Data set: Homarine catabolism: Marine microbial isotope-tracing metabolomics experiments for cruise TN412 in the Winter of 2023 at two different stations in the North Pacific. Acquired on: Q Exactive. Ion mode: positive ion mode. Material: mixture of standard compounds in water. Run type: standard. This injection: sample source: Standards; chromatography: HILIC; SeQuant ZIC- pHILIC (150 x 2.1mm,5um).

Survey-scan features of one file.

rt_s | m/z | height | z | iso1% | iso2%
235 | 313.997 | 4.5e4 | - | - | -
237 | 502.090 | 1.9e5 | - | - | -
237 | 233.040 | 1.8e5 | - | - | -
237 | 201.088 | 1.1e5 | - | - | -
237 | 112.200 | 3.2e4 | - | - | -
238 | 215.088 | 4.5e4 | - | - | -
239 | 532.440 | 5.7e4 | - | - | -
239 | 251.074 | 3.8e4 | - | - | -
239 | 89.060 | 3.1e4 | - | - | -
239 | 223.096 | 3.1e4 | - | - | -
240 | 92.058 | 4.2e4 | - | - | -
240 | 109.102 | 3.4e4 | - | - | -
242 | 173.081 | 4.7e4 | - | - | -
242 | 189.011 | 4.5e4 | - | - | -
242 | 73.077 | 3.8e4 | - | - | -
243 | 208.118 | 4.0e4 | - | - | -
243 | 102.055 | 3.0e4 | - | - | -
245 | 118.123 | 5.5e4 | - | - | -
245 | 195.088 | 4.3e4 | - | - | -
246 | 236.149 | 1.7e5 | - | - | -
246 | 235.055 | 1.2e5 | - | - | -
246 | 130.086 | 5.2e4 | - | - | -
246 | 116.017 | 4.9e4 | - | - | -
246 | 171.000 | 4.3e4 | - | - | -
246 | 335.978 | 3.7e4 | - | - | -
246 | 84.045 | 3.2e4 | - | - | -
247 | 190.079 | 7.4e4 | - | - | -
247 | 115.076 | 5.4e4 | - | - | -
247 | 158.154 | 3.7e4 | - | - | -
247 | 236.113 | 3.6e4 | - | - | -
247 | 329.280 | 3.3e4 | - | - | -
248 | 227.201 | 4.9e4 | - | - | -
248 | 212.074 | 8.6e4 | - | - | -
248 | 134.064 | 4.9e4 | - | - | -
248 | 337.047 | 3.9e4 | - | - | -
248 | 288.013 | 3.4e4 | - | - | -
249 | 324.077 | 6.7e4 | - | - | -
249 | 165.114 | 5.7e4 | - | - | -
249 | 85.077 | 4.3e4 | - | - | -
250 | 112.421 | 5.7e4 | - | - | -
250 | 219.048 | 4.1e4 | - | - | -
250 | 163.076 | 4.0e4 | - | - | -
250 | 164.136 | 3.9e4 | - | - | -
250 | 159.030 | 3.3e4 | - | - | -
251 | 135.102 | 4.2e4 | - | - | -
251 | 98.985 | 3.9e4 | - | - | -
251 | 106.066 | 3.9e4 | - | - | -
251 | 102.055 | 3.2e4 | - | - | -
252 | 112.174 | 7.4e4 | - | - | -
252 | 255.022 | 4.4e4 | - | - | -
252 | 436.343 | 3.6e4 | - | - | -
252 | 102.128 | 3.0e4 | - | - | -
253 | 151.097 | 4.5e4 | - | - | -
253 | 171.138 | 4.1e4 | - | - | -
253 | 340.268 | 3.9e4 | - | - | -
253 | 117.066 | 3.8e4 | - | - | -
253 | 95.019 | 2.8e4 | - | - | -
254 | 113.060 | 5.4e4 | - | - | -
254 | 103.095 | 2.9e4 | - | - | -
254 | 138.066 | 2.8e4 | - | - | -
255 | 259.148 | 6.3e4 | - | - | -
255 | 204.123 | 4.8e4 | - | - | -
255 | 112.200 | 3.6e4 | - | - | -
255 | 92.058 | 3.4e4 | - | - | -
255 | 193.002 | 2.7e4 | - | - | -
256 | 89.108 | 6.3e4 | - | - | -
256 | 160.097 | 4.1e4 | - | - | -
256 | 304.249 | 3.0e4 | - | - | -
257 | 127.050 | 4.0e4 | - | - | -
257 | 100.040 | 2.9e4 | - | - | -
257 | 334.944 | 2.9e4 | - | - | -
258 | 178.986 | 3.0e4 | - | - | -
258 | 176.092 | 1.9e5 | - | - | -
258 | 401.248 | 3.0e4 | - | - | -
259 | 159.065 | 7.9e4 | - | - | -
259 | 296.918 | 3.4e4 | - | - | -
259 | 114.128 | 3.3e4 | - | - | -
259 | 97.077 | 2.7e4 | - | - | -
260 | 141.114 | 3.4e4 | - | - | -
260 | 340.882 | 3.1e4 | - | - | -
260 | 339.004 | 2.6e4 | - | - | -
261 | 158.081 | 2.8e4 | - | - | -
262 | 112.002 | 2.7e4 | - | - | -
263 | 241.004 | 3.2e4 | - | - | -
263 | 187.060 | 2.7e4 | - | - | -
264 | 112.174 | 8.6e4 | - | - | -
264 | 227.032 | 4.9e4 | - | - | -
264 | 102.128 | 3.3e4 | - | - | -
264 | 167.107 | 2.9e4 | - | - | -
265 | 230.248 | 6.7e4 | - | - | -
265 | 222.097 | 4.8e4 | - | - | -
265 | 315.301 | 4.5e4 | - | - | -
265 | 114.113 | 3.0e4 | - | - | -
265 | 366.373 | 2.9e4 | - | - | -
265 | 358.234 | 2.7e4 | - | - | -
266 | 141.055 | 6.4e4 | - | - | -
266 | 108.081 | 3.7e4 | - | - | -
266 | 312.041 | 3.4e4 | - | - | -
266 | 230.140 | 3.1e4 | - | - | -
267 | 204.087 | 5.8e4 | - | - | -
267 | 405.200 | 5.6e4 | - | - | -
267 | 164.136 | 3.3e4 | - | - | -
268 | 354.051 | 7.8e4 | - | - | -
268 | 157.097 | 3.7e4 | - | - | -
268 | 159.031 | 3.6e4 | - | - | -
268 | 96.045 | 3.5e4 | - | - | -
268 | 196.133 | 3.0e4 | - | - | -
268 | 335.158 | 3.0e4 | - | - | -
268 | 288.290 | 2.9e4 | - | - | -
268 | 134.081 | 2.8e4 | - | - | -
269 | 288.013 | 4.4e4 | - | - | -
269 | 445.165 | 3.4e4 | - | - | -
269 | 354.099 | 2.9e4 | - | - | -
269 | 183.102 | 2.6e4 | - | - | -
269 | 112.421 | 5.0e4 | - | - | -
269 | 362.023 | 4.8e4 | - | - | -
269 | 215.077 | 3.5e4 | - | - | -
269 | 112.025 | 3.4e4 | - | - | -
269 | 424.263 | 3.3e4 | - | - | -
270 | 95.025 | 1.3e5 | - | - | -
270 | 313.144 | 6.1e4 | - | - | -
270 | 140.107 | 5.2e4 | - | - | -
270 | 89.060 | 3.4e4 | - | - | -
271 | 100.040 | 3.5e4 | - | - | -
271 | 285.298 | 2.7e4 | - | - | -
273 | 150.027 | 3.3e4 | - | - | -
273 | 339.004 | 3.3e4 | - | - | -
274 | 144.928 | 4.9e4 | - | - | -
274 | 82.066 | 4.6e4 | - | - | -
274 | 239.149 | 3.6e4 | - | - | -
274 | 178.986 | 3.0e4 | - | - | -
275 | 265.104 | 3.3e4 | - | - | -
276 | 223.097 | 3.9e4 | - | - | -
276 | 219.047 | 3.1e4 | - | - | -
276 | 116.053 | 2.8e4 | - | - | -
277 | 139.988 | 4.4e4 | - | - | -
277 | 158.154 | 4.0e4 | - | - | -
278 | 106.053 | 2.7e4 | - | - | -
279 | 105.045 | 4.8e4 | - | - | -
279 | 164.136 | 3.4e4 | - | - | -
279 | 112.200 | 3.3e4 | - | - | -
280 | 112.421 | 4.9e4 | - | - | -
280 | 384.403 | 4.2e4 | - | - | -
280 | 199.181 | 3.2e4 | - | - | -
281 | 182.118 | 8.0e4 | - | - | -
281 | 257.152 | 4.9e4 | - | - | -
281 | 313.996 | 4.2e4 | - | - | -
281 | 134.064 | 3.7e4 | - | - | -
281 | 127.050 | 3.3e4 | - | - | -
281 | 115.076 | 3.2e4 | - | - | -
282 | 294.952 | 1.6e5 | - | - | -
282 | 355.934 | 6.5e4 | - | - | -
282 | 340.268 | 3.6e4 | - | - | -
282 | 141.114 | 3.1e4 | - | - | -
282 | 231.240 | 3.1e4 | - | - | -
283 | 102.128 | 2.7e4 | - | - | -
284 | 81.045 | 1.3e5 | - | - | -
284 | 89.072 | 4.5e4 | - | - | -
284 | 252.025 | 4.3e4 | - | - | -
284 | 158.081 | 3.1e4 | - | - | -
285 | 112.050 | 1.1e5 | - | - | -
285 | 226.180 | 4.3e4 | - | - | -
285 | 335.158 | 3.2e4 | - | - | -
286 | 111.092 | 4.0e4 | - | - | -
286 | 233.074 | 3.5e4 | - | - | -
286 | 334.944 | 3.3e4 | - | - | -
287 | 159.028 | 8.3e4 | - | - | -
287 | 236.073 | 8.0e4 | - | - | -
287 | 138.043 | 6.0e4 | - | - | -
287 | 112.062 | 4.8e4 | - | - | -
287 | 142.123 | 3.8e4 | - | - | -
287 | 285.200 | 2.8e4 | - | - | -
288 | 110.035 | 3.9e4 | - | - | -
290 | 199.181 | 3.4e4 | - | - | -
291 | 251.991 | 1.3e5 | - | - | -
291 | 109.076 | 3.6e4 | - | - | -
291 | 152.047 | 3.5e4 | - | - | -
292 | 97.040 | 3.2e4 | - | - | -
293 | 154.086 | 1.1e5 | - | - | -
293 | 112.174 | 6.5e4 | - | - | -
293 | 316.188 | 6.4e4 | - | - | -
294 | 112.050 | 1.1e5 | - | - | -
294 | 360.987 | 4.9e4 | - | - | -
295 | 329.280 | 4.8e4 | - | - | -
295 | 195.123 | 4.6e4 | - | - | -
295 | 288.013 | 4.4e4 | - | - | -
296 | 216.096 | 3.8e4 | - | - | -
297 | 340.348 | 6.0e4 | - | - | -
297 | 355.368 | 4.2e4 | - | - | -
297 | 230.917 | 3.9e4 | - | - | -
297 | 334.944 | 3.8e4 | - | - | -
298 | 88.051 | 3.7e4 | - | - | -
299 | 235.162 | 5.1e4 | - | - | -
299 | 109.102 | 3.4e4 | - | - | -
300 | 172.097 | 1.5e5 | - | - | -
300 | 279.159 | 5.9e4 | - | - | -
301 | 126.092 | 1.0e5 | - | - | -
301 | 257.267 | 5.5e4 | - | - | -
301 | 312.041 | 5.3e4 | - | - | -
301 | 177.055 | 5.1e4 | - | - | -
